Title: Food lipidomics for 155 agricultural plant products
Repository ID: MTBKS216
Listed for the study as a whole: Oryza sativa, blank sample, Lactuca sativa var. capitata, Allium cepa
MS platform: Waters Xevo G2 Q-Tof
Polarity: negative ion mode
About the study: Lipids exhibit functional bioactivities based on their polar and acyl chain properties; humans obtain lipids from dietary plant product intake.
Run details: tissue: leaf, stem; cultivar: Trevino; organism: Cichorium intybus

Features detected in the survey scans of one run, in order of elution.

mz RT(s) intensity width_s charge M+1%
356.161 173 3.0e2 2 - -
219.844 174 7.0e2 2 - -
693.450 174 5.0e2 12 - -
669.446 174 3.3e2 4 - -
728.454 174 2.8e2 2 - -
263.893 174 1.9e2 1 - -
134.035 174 1.9e2 2 - -
384.157 174 3.7e2 2 - -
691.430 174 2.0e2 2 - -
221.844 175 6.6e2 4 - -
888.502 175 3.7e2 1 - -
827.484 175 3.6e2 2 - -
841.485 175 7.3e2 3 - -
831.499 175 3.8e2 3 - -
887.487 175 2.6e2 2 - -
790.503 175 1.6e2 2 - -
673.479 176 5.1e2 2 - -
840.531 176 4.0e2 3 - -
255.821 176 3.0e2 6 - -
148.052 176 2.9e2 2 - -
106.043 176 1.9e2 3 - -
849.517 176 5.1e2 2 - -
757.449 176 3.8e2 3 - -
255.229 176 3.4e2 2 - -
322.717 176 1.8e2 2 - -
805.515 176 5.6e2 4 - -
904.491 176 2.3e2 3 - -
998.565 177 2.7e2 7 - -
823.483 177 4.0e2 2 - -
776.507 177 2.0e2 3 - -
865.536 177 4.1e2 3 - -
513.308 177 2.0e2 2 - -
949.501 177 6.7e2 3 - -
849.504 177 3.8e2 3 - -
828.485 177 3.6e2 2 - -
672.466 177 3.1e2 6 - -
847.492 177 2.7e2 3 - -
159.975 177 1.9e2 4 - -
355.320 177 1.9e2 1 - -
134.037 177 1.5e2 3 - -
605.402 178 6.0e2 4 - -
840.545 178 5.2e2 2 - -
888.479 178 4.2e2 4 - -
871.531 178 2.5e2 2 - -
809.450 178 2.5e2 1 - -
874.543 178 2.4e2 4 - -
144.881 178 2.2e2 3 - -
662.451 178 1.7e2 2 - -
850.489 178 6.0e2 2 - -
219.848 178 5.4e2 2 - -
101.934 178 3.1e2 5 - -
1245.869 178 2.1e2 2 - -
879.530 178 2.0e2 2 - -
199.805 179 4.2e2 2 - -
888.488 179 3.6e2 3 - -
831.496 179 2.9e2 4 - -
859.566 179 2.6e2 3 - -
885.471 179 2.4e2 6 - -
834.513 179 5.8e2 3 - -
856.550 179 2.9e2 2 - -
670.453 179 1.5e2 8 - -
180.839 179 6.4e2 5 - -
605.411 179 6.1e2 5 1 43
693.457 179 5.9e2 3 - -
834.523 179 5.0e2 5 - -
832.504 179 2.8e2 4 - -
757.464 179 3.6e2 3 - -
322.714 179 2.8e2 4 - -
595.376 179 1.5e2 2 - -
693.447 180 5.8e2 6 - -
282.257 180 2.2e2 3 - -
320.717 180 2.0e2 4 - -
616.186 180 4.7e2 5 - -
556.268 180 2.8e2 3 - -
137.008 180 1.5e2 5 - -
177.906 181 1.9e2 3 - -
555.264 181 2.5e2 3 - -
617.188 182 2.1e2 3 - -
673.481 182 2.1e2 5 - -
124.051 182 1.6e2 2 - -
195.813 182 6.8e2 4 - -
257.820 182 3.3e2 4 - -
841.554 182 2.1e2 3 - -
841.540 183 4.2e2 2 - -
694.460 183 3.2e2 2 - -
645.420 183 2.5e2 4 - -
697.494 183 2.2e2 4 - -
826.481 183 1.8e2 3 - -
144.926 183 2.9e2 1 - -
255.826 183 2.2e2 2 - -
142.884 184 2.8e2 2 - -
769.439 184 1.9e2 1 - -
844.565 184 1.8e2 2 - -
929.582 184 2.8e2 5 1 61
199.810 184 2.7e2 3 - -
844.537 184 1.7e2 4 - -
609.390 185 2.3e2 2 - -
931.615 185 1.7e2 3 - -
696.469 185 4.4e2 2 - -
829.519 185 1.8e2 3 - -
843.549 186 6.3e2 2 - -
148.051 186 2.4e2 3 - -
824.551 186 1.7e2 2 - -
975.592 186 3.9e2 2 - -
672.462 186 3.4e2 2 - -
144.880 186 2.4e2 3 - -
219.844 186 6.0e2 2 - -
485.286 187 3.1e2 2 - -
692.432 187 1.5e2 1 - -
257.823 187 3.2e2 2 - -
884.573 187 3.1e2 4 - -
199.804 187 2.2e2 2 - -
826.492 187 1.8e2 2 - -
169.875 187 1.7e2 3 - -
695.470 188 6.5e2 6 - -
853.524 188 3.5e2 2 1 42
816.543 188 5.9e2 3 - -
849.518 188 2.5e2 3 - -
139.047 188 2.5e2 1 - -
832.437 188 2.2e2 2 - -
122.036 188 1.6e2 3 - -
633.463 188 1.6e2 1 - -
671.472 188 6.4e2 5 - -
788.516 188 5.2e2 3 1 76
827.500 188 2.4e2 3 - -
197.812 188 5.1e2 4 - -
159.978 188 2.1e2 2 - -
825.499 189 6.0e2 3 - -
852.503 189 3.6e2 2 - -
101.937 189 2.7e2 3 - -
612.390 189 3.2e2 2 - -
694.465 189 2.1e2 3 - -
142.881 189 1.8e2 3 - -
101.932 190 2.4e2 3 - -
832.531 190 1.6e2 3 - -
980.407 191 3.0e2 4 - -
144.883 191 2.0e2 12 - -
938.416 191 5.9e2 3 - -
633.442 191 5.4e2 4 - -
199.806 191 2.7e2 4 - -
964.333 191 2.4e2 3 - -
979.425 192 1.8e2 4 - -
180.843 193 5.1e2 7 - -
978.408 193 3.4e2 5 - -
981.354 193 2.6e2 5 - -
107.023 193 2.0e2 5 - -
322.716 193 1.9e2 8 - -
469.351 194 5.6e2 7 - -
967.447 194 1.7e2 5 - -
819.561 194 3.5e2 7 - -
826.492 194 3.4e2 4 - -
694.461 194 2.4e2 5 - -
763.461 195 3.9e2 5 - -
634.444 195 2.6e2 7 - -
673.474 195 2.3e2 7 - -
979.342 195 2.2e2 6 - -
637.420 195 1.6e2 5 - -
634.448 197 6.1e2 7 - -
860.562 197 1.9e2 6 - -
834.466 198 4.1e2 5 - -
636.410 198 3.6e2 3 - -
665.419 199 2.8e2 6 - -
800.557 199 2.8e2 3 - -
830.497 200 3.9e2 4 - -
158.974 201 6.2e2 14 - -
825.560 201 5.6e2 7 - -
696.473 201 2.2e2 5 - -
669.443 201 1.8e2 9 - -
398.340 201 1.8e2 5 - -
907.485 202 3.7e2 4 - -
180.839 203 4.8e2 11 - -
969.569 203 3.1e2 5 - -
979.571 203 3.0e2 5 - -
320.720 203 3.0e2 3 - -
804.483 203 1.7e2 5 - -
1197.881 204 3.4e2 4 - -
953.468 205 2.1e2 4 - -
695.473 206 4.6e2 11 1 55
805.491 206 4.1e2 9 - -
123.052 206 3.0e2 4 - -
695.464 207 7.1e2 5 - -
808.511 207 2.1e2 3 - -
693.452 207 4.7e2 8 - -
144.880 208 2.5e2 4 - -
767.485 209 7.1e2 9 - -
1482.009 211 2.4e2 8 - -
825.534 216 5.2e2 6 - -
497.388 216 3.3e2 6 - -
845.444 217 1.5e2 14 - -
695.479 219 5.6e2 12 - -
100.935 219 5.0e2 24 - -
123.055 219 2.1e2 22 - -
891.539 221 4.1e2 8 - -
693.447 221 2.9e2 9 - -
696.471 221 2.0e2 12 - -
838.532 227 7.1e2 6 - -
786.535 229 3.6e2 10 - -
1495.997 231 6.3e2 10 - -
1493.026 231 5.6e2 19 - -
672.488 231 2.9e2 10 - -
